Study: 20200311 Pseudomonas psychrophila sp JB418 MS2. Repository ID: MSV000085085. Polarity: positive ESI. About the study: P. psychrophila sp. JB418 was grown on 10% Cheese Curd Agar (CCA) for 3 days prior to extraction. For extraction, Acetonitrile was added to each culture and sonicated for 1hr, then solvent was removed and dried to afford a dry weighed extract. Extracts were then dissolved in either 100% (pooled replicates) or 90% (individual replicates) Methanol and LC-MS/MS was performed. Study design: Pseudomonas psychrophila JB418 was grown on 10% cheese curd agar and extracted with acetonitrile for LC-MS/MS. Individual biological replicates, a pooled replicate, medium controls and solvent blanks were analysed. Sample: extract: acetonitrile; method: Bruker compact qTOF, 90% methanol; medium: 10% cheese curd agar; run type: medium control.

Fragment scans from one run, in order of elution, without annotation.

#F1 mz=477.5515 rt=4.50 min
[397.1986, 100]
[169.1319, 37]
[471.1680, 25]
[440.7125, 25]
[398.2064, 25]
[448.1640, 24]
[281.1109, 23]
[357.8243, 21]
[299.0509, 20]
[475.7053, 20]
[353.1259, 19]
[348.7094, 19]
[214.0801, 18]
[358.9256, 18]

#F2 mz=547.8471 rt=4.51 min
[376.2133, 100]
[169.1319, 50]
[376.7173, 47]
[418.7584, 39]
[432.7554, 27]
[231.1723, 25]
[183.1503, 20]
[327.6920, 17]
[249.1412, 15]
[433.2453, 15]
[177.1169, 14]
[197.1076, 13]
[328.1944, 13]
[279.1574, 11]

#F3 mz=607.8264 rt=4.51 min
[230.1153, 100]
[337.2255, 47]
[301.1581, 37]
[183.1493, 29]
[365.2189, 28]
[213.0875, 22]
[155.0820, 19]
[217.1330, 19]
[315.1528, 17]
[379.1895, 16]
[185.1685, 16]
[399.2049, 15]
[213.1610, 14]
[245.1293, 14]

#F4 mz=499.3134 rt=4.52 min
[327.6888, 100]
[328.1873, 59]
[231.1696, 43]
[384.2348, 17]
[239.1469, 10]
[211.1458, 9]
[185.1668, 9]
[279.1693, 9]
[370.7312, 7]
[426.7722, 7]
[232.1748, 7]
[328.6938, 7]
[183.1540, 7]
[313.6927, 6]

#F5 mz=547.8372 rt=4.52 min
[376.2133, 100]
[231.1733, 61]
[376.7190, 46]
[432.7502, 39]
[239.1479, 18]
[362.2210, 15]
[419.2602, 14]
[433.2660, 13]
[489.2871, 12]
[211.1387, 12]
[418.7703, 11]
[167.0873, 11]
[155.0837, 11]
[328.1877, 11]

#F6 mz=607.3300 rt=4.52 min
[230.1122, 100]
[365.2198, 15]
[231.1238, 14]
[155.0836, 14]
[213.0858, 13]
[414.7102, 12]
[185.1597, 12]
[272.1342, 12]
[214.1658, 11]
[376.2208, 11]
[183.1518, 11]
[213.1628, 10]
[245.1184, 10]
[211.1433, 8]

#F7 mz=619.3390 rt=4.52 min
[247.1470, 100]
[219.1481, 54]
[199.1073, 47]
[460.7383, 42]
[496.7600, 28]
[227.0980, 26]
[318.1797, 25]
[201.1211, 22]
[245.1188, 20]
[230.1497, 18]
[157.1451, 17]
[316.1547, 16]
[460.7753, 16]
[169.0931, 16]

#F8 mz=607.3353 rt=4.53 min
[230.1122, 100]
[365.2254, 23]
[155.0817, 20]
[337.2231, 18]
[183.1492, 18]
[213.1618, 15]
[217.1321, 12]
[415.2097, 12]
[213.1027, 11]
[231.1237, 8]
[465.1207, 7]
[245.1393, 7]
[163.0849, 7]
[253.1709, 6]

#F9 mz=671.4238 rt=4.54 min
[473.2728, 100]
[474.2878, 34]
[376.2311, 27]
[217.1348, 15]
[279.1685, 14]
[183.1510, 13]
[188.0707, 12]
[245.1291, 9]
[279.1977, 9]
[377.2232, 9]
[342.1887, 8]
[360.1931, 8]
[474.3516, 7]
[264.0093, 6]

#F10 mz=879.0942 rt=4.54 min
[183.1487, 100]
[415.2301, 70]
[188.0687, 50]
[207.1115, 43]
[205.0967, 34]
[167.0854, 31]
[221.0860, 30]
[203.0850, 29]
[212.0984, 28]
[437.1526, 25]
[556.3095, 22]
[185.0961, 22]
[169.0993, 22]
[211.1383, 21]

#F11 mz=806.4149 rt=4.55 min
[326.1705, 100]
[227.1033, 91]
[491.2461, 83]
[169.0976, 60]
[199.1059, 41]
[316.1824, 28]
[230.1235, 26]
[542.2542, 20]
[245.1255, 19]
[183.1457, 18]
[225.0398, 18]
[166.0772, 18]
[265.1577, 17]
[156.1049, 17]

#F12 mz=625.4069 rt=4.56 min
[625.4153, 100]
[512.3227, 44]
[201.1242, 32]
[513.3236, 22]
[203.1210, 14]
[244.0872, 14]
[253.1636, 13]
[471.2243, 12]
[435.2959, 10]
[235.0843, 10]
[271.1853, 10]
[229.1147, 10]
[219.1584, 9]
[469.1217, 9]

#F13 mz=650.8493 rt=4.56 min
[230.1199, 100]
[201.1281, 25]
[365.2242, 24]
[217.1309, 22]
[337.2206, 21]
[173.1269, 16]
[155.0843, 16]
[300.1918, 15]
[247.1415, 14]
[219.1457, 14]
[202.1265, 13]
[594.3449, 13]
[183.1510, 13]
[572.2110, 11]

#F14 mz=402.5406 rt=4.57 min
[316.8186, 100]
[354.1853, 95]
[251.1522, 93]
[383.1641, 84]
[229.1492, 59]
[376.1995, 53]
[178.1407, 46]
[183.0267, 37]
[226.8969, 33]
[166.0895, 33]
[354.1151, 32]
[357.4395, 32]
[233.0724, 31]
[400.4671, 31]

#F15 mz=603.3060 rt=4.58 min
[230.1144, 100]
[213.1534, 14]
[400.2111, 12]
[594.3083, 12]
[213.0911, 10]
[155.0855, 9]
[261.1259, 9]
[388.1779, 9]
[185.1613, 9]
[217.1354, 8]
[365.2309, 8]
[256.9882, 7]
[166.1195, 7]
[245.1280, 7]

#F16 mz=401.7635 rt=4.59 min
[251.1521, 100]
[223.1572, 69]
[178.1333, 38]
[183.1498, 38]
[234.1307, 25]
[206.1342, 23]
[306.1175, 22]
[166.0614, 21]
[251.1830, 21]
[261.1325, 18]
[364.2513, 17]
[252.1474, 16]
[170.9780, 15]
[235.1284, 14]

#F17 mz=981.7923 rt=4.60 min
[415.2323, 100]
[205.0992, 55]
[188.0692, 43]
[183.1486, 26]
[416.2410, 25]
[211.1473, 22]
[212.1018, 21]
[185.0903, 16]
[159.0930, 12]
[169.0959, 12]
[179.1128, 10]
[206.1035, 9]
[183.1201, 9]
[313.1141, 9]

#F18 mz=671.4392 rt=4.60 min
[473.2781, 100]
[474.2754, 52]
[376.2228, 44]
[199.1425, 19]
[360.1943, 17]
[245.1279, 13]
[342.1798, 11]
[377.2256, 10]
[195.1113, 10]
[217.1308, 9]
[171.1472, 9]
[279.1675, 9]
[249.1499, 6]
[167.1181, 6]

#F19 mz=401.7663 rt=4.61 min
[251.1491, 100]
[223.1568, 44]
[211.1473, 27]
[178.1369, 25]
[364.2292, 24]
[279.1498, 22]
[252.1538, 16]
[183.1498, 15]
[377.2013, 15]
[376.1947, 14]
[252.1767, 14]
[336.1456, 14]
[148.9819, 14]
[224.1719, 14]

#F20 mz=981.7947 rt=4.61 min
[415.2368, 100]
[183.1480, 38]
[188.0751, 35]
[416.2344, 27]
[211.1427, 25]
[205.1025, 24]
[146.0573, 17]
[207.1107, 14]
[318.1803, 11]
[169.1056, 11]
[159.0924, 9]
[212.1051, 9]
[268.1609, 9]
[185.0916, 9]

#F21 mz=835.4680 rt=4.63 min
[292.1301, 100]
[229.1565, 90]
[421.1739, 73]
[155.0822, 50]
[169.1331, 46]
[181.0967, 39]
[624.8931, 35]
[625.3848, 27]
[197.1261, 23]
[833.4497, 23]
[188.0710, 19]
[835.4662, 19]
[258.1095, 18]
[686.4188, 18]

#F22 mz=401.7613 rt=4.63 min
[251.1520, 100]
[364.2271, 26]
[211.1430, 24]
[376.1978, 22]
[223.1473, 21]
[346.2234, 19]
[178.1409, 16]
[377.2025, 14]
[234.1203, 14]
[252.1559, 14]
[229.1523, 13]
[183.1486, 12]
[303.1693, 11]
[320.2206, 11]

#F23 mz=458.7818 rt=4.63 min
[229.1582, 100]
[365.1974, 80]
[383.3376, 18]
[257.1285, 17]
[330.7014, 16]
[346.0164, 16]
[325.1053, 15]
[376.1953, 14]
[418.8819, 14]
[168.9906, 14]
[375.2206, 13]
[168.0729, 12]
[249.9522, 12]
[198.9700, 12]

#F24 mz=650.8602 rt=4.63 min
[230.1137, 100]
[173.1283, 36]
[201.1221, 33]
[231.1170, 27]
[300.1979, 21]
[594.3277, 14]
[365.2214, 13]
[337.2780, 10]
[155.0786, 9]
[609.3623, 8]
[217.1364, 7]
[173.1502, 6]
[183.1473, 5]
[610.3416, 5]

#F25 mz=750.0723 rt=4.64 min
[205.0983, 100]
[188.0687, 73]
[212.1047, 40]
[183.1486, 38]
[146.0591, 38]
[718.3545, 30]
[219.1086, 26]
[185.0867, 25]
[415.2390, 24]
[159.0922, 24]
[157.0983, 23]
[465.2204, 21]
[465.7590, 19]
[183.1104, 19]

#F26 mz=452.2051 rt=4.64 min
[173.1281, 100]
[449.2022, 55]
[230.1140, 32]
[166.0880, 25]
[449.6916, 20]
[227.1127, 19]
[438.1799, 18]
[201.1221, 14]
[423.2003, 13]
[196.0149, 12]
[306.9645, 12]
[326.1777, 11]
[447.1845, 11]
[444.2220, 11]

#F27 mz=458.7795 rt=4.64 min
[229.1543, 100]
[365.1936, 32]
[348.1743, 23]
[412.1734, 23]
[230.1564, 20]
[233.1446, 20]
[366.2025, 18]
[392.2625, 17]
[414.9061, 16]
[251.1591, 16]
[244.0586, 14]
[147.0696, 13]
[405.2159, 13]
[166.0824, 13]

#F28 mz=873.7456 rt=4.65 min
[415.2346, 100]
[205.1017, 60]
[188.0685, 42]
[183.1466, 36]
[167.0827, 32]
[211.1434, 31]
[212.1044, 26]
[169.0992, 23]
[207.1152, 20]
[513.7459, 19]
[159.1033, 19]
[415.2809, 18]
[534.2297, 17]
[162.1114, 16]

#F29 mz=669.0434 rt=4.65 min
[473.2739, 100]
[188.0716, 47]
[205.0978, 43]
[169.0975, 29]
[183.1516, 24]
[212.1014, 20]
[157.1013, 19]
[474.2997, 18]
[145.0696, 17]
[474.2694, 17]
[146.0631, 16]
[154.0530, 15]
[582.5938, 14]
[147.0634, 13]

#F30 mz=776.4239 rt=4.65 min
[245.1153, 100]
[230.1122, 35]
[725.4456, 21]
[246.1145, 19]
[331.1713, 18]
[169.1318, 17]
[212.1179, 16]
[583.3253, 15]
[192.0617, 14]
[395.2731, 12]
[707.4191, 12]
[773.4532, 12]
[726.4041, 12]
[683.3976, 11]

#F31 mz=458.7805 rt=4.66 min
[229.1559, 100]
[365.1941, 35]
[230.1565, 22]
[183.1509, 20]
[288.1676, 15]
[321.2066, 15]
[342.2294, 14]
[192.0893, 13]
[366.2220, 12]
[392.2417, 12]
[323.9161, 11]
[386.3718, 11]
[228.1866, 11]
[225.0756, 11]

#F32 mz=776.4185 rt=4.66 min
[245.1159, 100]
[169.1336, 48]
[583.3189, 29]
[197.1294, 29]
[230.1161, 28]
[217.1351, 26]
[296.1923, 18]
[707.4156, 17]
[708.4249, 17]
[331.1610, 16]
[725.4291, 15]
[181.0975, 15]
[223.1122, 15]
[271.1425, 14]

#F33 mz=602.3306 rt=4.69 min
[371.1855, 100]
[406.7070, 90]
[245.1847, 55]
[272.1360, 37]
[227.1121, 32]
[255.1125, 32]
[183.1223, 26]
[375.2020, 22]
[403.1717, 22]
[543.4069, 22]
[315.1835, 21]
[209.1086, 19]
[408.2079, 17]
[407.2061, 17]

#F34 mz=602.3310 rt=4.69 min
[371.1867, 100]
[406.7108, 70]
[245.1884, 51]
[371.6892, 49]
[407.2073, 29]
[183.1242, 26]
[407.7070, 26]
[272.1403, 23]
[293.1712, 19]
[183.1499, 18]
[255.1086, 18]
[261.1551, 18]
[403.1720, 17]
[307.1550, 16]

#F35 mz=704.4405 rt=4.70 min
[242.1501, 100]
[313.1857, 66]
[314.1859, 39]
[219.1127, 38]
[347.1744, 37]
[245.1886, 35]
[188.0677, 27]
[205.1046, 25]
[432.2599, 23]
[212.0989, 23]
[200.0993, 21]
[243.1510, 20]
[193.0590, 19]
[213.0864, 18]

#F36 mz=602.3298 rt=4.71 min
[406.7075, 100]
[371.1885, 88]
[245.1886, 57]
[407.2082, 52]
[272.1343, 40]
[371.6908, 38]
[183.1226, 26]
[407.7051, 21]
[307.1581, 18]
[372.1917, 18]
[255.1102, 17]
[246.1836, 13]
[273.1355, 12]
[233.1680, 11]

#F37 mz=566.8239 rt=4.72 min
[201.1227, 100]
[229.1188, 49]
[183.1114, 29]
[185.1727, 29]
[324.1865, 25]
[243.1396, 22]
[215.1349, 20]
[245.1305, 19]
[452.7787, 19]
[324.2160, 18]
[156.0981, 18]
[199.0817, 16]
[443.1837, 16]
[239.0476, 15]

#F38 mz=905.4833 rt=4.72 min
[491.2509, 100]
[326.1692, 71]
[227.1005, 65]
[245.1353, 41]
[217.1337, 34]
[735.3697, 29]
[638.3238, 25]
[268.1603, 24]
[570.2972, 21]
[199.1087, 20]
[492.2423, 19]
[327.1650, 19]
[173.1290, 17]
[492.2842, 16]

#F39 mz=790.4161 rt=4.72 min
[643.3438, 100]
[328.1528, 72]
[356.1474, 38]
[211.1426, 35]
[207.1122, 31]
[162.1038, 31]
[175.1128, 30]
[329.1394, 29]
[189.0858, 28]
[418.1675, 28]
[384.2108, 27]
[656.3757, 26]
[643.4436, 26]
[230.1217, 25]

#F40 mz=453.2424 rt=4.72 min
[166.0848, 100]
[245.1248, 50]
[227.1031, 37]
[217.1295, 31]
[326.1652, 30]
[298.1794, 19]
[265.1599, 17]
[197.8392, 16]
[388.0309, 16]
[298.2223, 14]
[285.1172, 14]
[355.0475, 14]
[171.1141, 13]
[178.1751, 12]

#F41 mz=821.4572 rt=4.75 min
[244.1283, 100]
[736.4072, 36]
[230.1121, 30]
[226.1199, 29]
[198.1290, 28]
[736.9036, 22]
[147.0761, 20]
[175.1179, 18]
[737.4227, 17]
[245.1329, 17]
[322.1815, 16]
[624.3270, 15]
[415.6594, 15]
[205.0977, 14]

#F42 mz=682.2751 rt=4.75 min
[245.1858, 100]
[183.1491, 87]
[480.2290, 64]
[492.1963, 50]
[561.2596, 48]
[568.3561, 40]
[537.2745, 38]
[534.2449, 36]
[487.7338, 32]
[199.1802, 32]
[552.7590, 31]
[478.7262, 31]
[480.7354, 31]
[536.7891, 30]

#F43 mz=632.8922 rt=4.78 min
[461.2679, 100]
[517.8086, 70]
[518.3232, 54]
[231.1846, 45]
[231.1661, 36]
[211.1496, 28]
[462.2733, 28]
[503.8203, 28]
[183.1482, 27]
[212.1445, 26]
[524.0319, 25]
[376.2173, 24]
[546.4468, 24]
[412.7430, 23]

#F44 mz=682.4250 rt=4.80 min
[441.3093, 100]
[183.1472, 91]
[231.1679, 81]
[211.1446, 53]
[455.2653, 49]
[324.2295, 45]
[568.3459, 42]
[217.1389, 41]
[406.7140, 39]
[272.1365, 35]
[407.2004, 33]
[480.2509, 33]
[155.0852, 29]
[245.1316, 27]

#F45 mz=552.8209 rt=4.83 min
[193.1000, 100]
[221.0921, 78]
[243.1314, 29]
[334.1819, 21]
[401.2835, 18]
[442.7689, 18]
[514.3830, 17]
[288.1971, 17]
[443.2792, 17]
[258.1012, 15]
[215.1428, 14]
[353.1823, 12]
[194.1021, 12]
[222.0899, 11]

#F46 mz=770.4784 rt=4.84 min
[473.2754, 100]
[326.2036, 46]
[229.1516, 35]
[474.2744, 35]
[376.2236, 26]
[201.1260, 21]
[342.1986, 16]
[173.1292, 16]
[340.1677, 16]
[171.1467, 14]
[195.1119, 13]
[300.1870, 12]
[261.1648, 11]
[327.2289, 11]

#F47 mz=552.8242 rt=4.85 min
[193.0985, 100]
[221.0924, 50]
[288.2024, 26]
[334.1753, 19]
[243.1312, 18]
[401.2798, 17]
[215.1384, 11]
[244.1427, 11]
[514.3633, 11]
[253.1688, 11]
[222.0957, 10]
[147.0762, 9]
[353.1842, 9]
[289.1533, 9]

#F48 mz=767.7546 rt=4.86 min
[473.2734, 100]
[326.2087, 79]
[217.1337, 53]
[171.1491, 34]
[279.1718, 24]
[474.2814, 22]
[173.1275, 21]
[229.1606, 20]
[327.2074, 16]
[199.1474, 14]
[245.1318, 14]
[201.1263, 13]
[263.1427, 13]
[326.2598, 10]

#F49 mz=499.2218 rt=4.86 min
[405.1882, 100]
[405.8574, 42]
[399.1893, 35]
[480.2078, 31]
[435.2708, 29]
[404.8907, 27]
[390.1595, 27]
[272.0695, 26]
[334.1106, 23]
[399.8418, 22]
[184.0722, 21]
[282.0828, 20]
[198.9678, 18]
[277.0128, 16]

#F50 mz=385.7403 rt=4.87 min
[199.1441, 100]
[171.1490, 76]
[184.1370, 67]
[298.2091, 65]
[169.1402, 43]
[296.1973, 39]
[197.1263, 31]
[195.1129, 25]
[297.2144, 24]
[245.1290, 23]
[299.2487, 22]
[212.1475, 20]
[365.2720, 17]
[197.1664, 17]

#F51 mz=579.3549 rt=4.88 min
[147.0772, 100]
[260.1627, 61]
[365.1917, 46]
[478.2745, 37]
[393.2396, 30]
[211.1414, 26]
[233.1387, 18]
[262.1609, 17]
[393.7283, 15]
[348.1989, 15]
[481.7508, 14]
[347.1865, 13]
[223.1561, 13]
[187.1103, 13]

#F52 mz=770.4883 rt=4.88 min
[473.2738, 100]
[474.2846, 28]
[199.1430, 18]
[326.2083, 14]
[201.1217, 13]
[229.1586, 11]
[376.2261, 9]
[474.3419, 9]
[245.1298, 8]
[226.1326, 7]
[327.2172, 5]
[342.1832, 5]
[173.1291, 4]
[300.1895, 4]

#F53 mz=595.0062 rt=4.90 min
[292.1312, 100]
[473.2762, 99]
[169.1349, 98]
[197.1341, 56]
[181.0968, 47]
[230.1238, 41]
[421.1845, 39]
[280.1608, 38]
[342.2360, 33]
[226.1588, 32]
[155.0793, 30]
[471.9218, 30]
[411.7413, 29]
[560.7528, 27]

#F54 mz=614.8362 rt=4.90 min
[322.1867, 100]
[183.1133, 71]
[324.1880, 69]
[244.1021, 66]
[393.2169, 62]
[228.1356, 59]
[435.2681, 57]
[166.0853, 38]
[253.1644, 37]
[435.3091, 37]
[322.2337, 35]
[211.1078, 33]
[199.0708, 32]
[157.0602, 32]

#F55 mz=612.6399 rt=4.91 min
[183.1130, 100]
[322.1843, 80]
[435.2785, 63]
[324.1887, 52]
[438.2238, 44]
[166.0870, 43]
[509.8007, 39]
[532.7917, 36]
[244.0902, 36]
[427.2386, 36]
[548.3519, 32]
[567.2862, 30]
[510.2801, 28]
[200.1438, 28]

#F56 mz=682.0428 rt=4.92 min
[231.1714, 100]
[169.1336, 74]
[473.2730, 41]
[308.1306, 26]
[245.1259, 25]
[185.1661, 24]
[262.1078, 23]
[441.3063, 22]
[280.1245, 22]
[246.1350, 22]
[183.1519, 21]
[193.0979, 21]
[214.0856, 19]
[567.8342, 19]

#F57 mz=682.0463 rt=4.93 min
[231.1698, 100]
[259.1112, 40]
[169.1319, 38]
[473.2840, 33]
[197.1278, 31]
[155.0817, 31]
[183.1485, 22]
[400.1506, 19]
[232.1745, 17]
[474.2751, 16]
[289.1186, 16]
[307.1315, 16]
[413.2354, 16]
[529.1863, 15]

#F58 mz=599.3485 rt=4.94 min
[473.2773, 100]
[474.2879, 34]
[230.1138, 34]
[169.1351, 30]
[296.1961, 29]
[195.0757, 19]
[331.1648, 18]
[376.2144, 16]
[475.2811, 14]
[197.1333, 13]
[314.1783, 13]
[245.1364, 13]
[376.2394, 13]
[430.2255, 10]

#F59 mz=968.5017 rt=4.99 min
[473.2775, 100]
[968.5037, 51]
[181.0975, 48]
[169.1338, 46]
[496.3128, 33]
[199.1084, 32]
[197.1297, 31]
[217.1355, 28]
[474.2782, 27]
[318.0491, 20]
[171.1125, 18]
[298.1749, 18]
[183.1488, 17]
[497.3214, 14]

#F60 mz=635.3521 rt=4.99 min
[292.1298, 100]
[181.0997, 60]
[421.1710, 51]
[231.1687, 42]
[635.3502, 29]
[169.1340, 22]
[506.2769, 17]
[293.1331, 17]
[147.0438, 15]
[172.1160, 15]
[422.1776, 14]
[258.1040, 14]
[199.1046, 12]
[155.0937, 10]
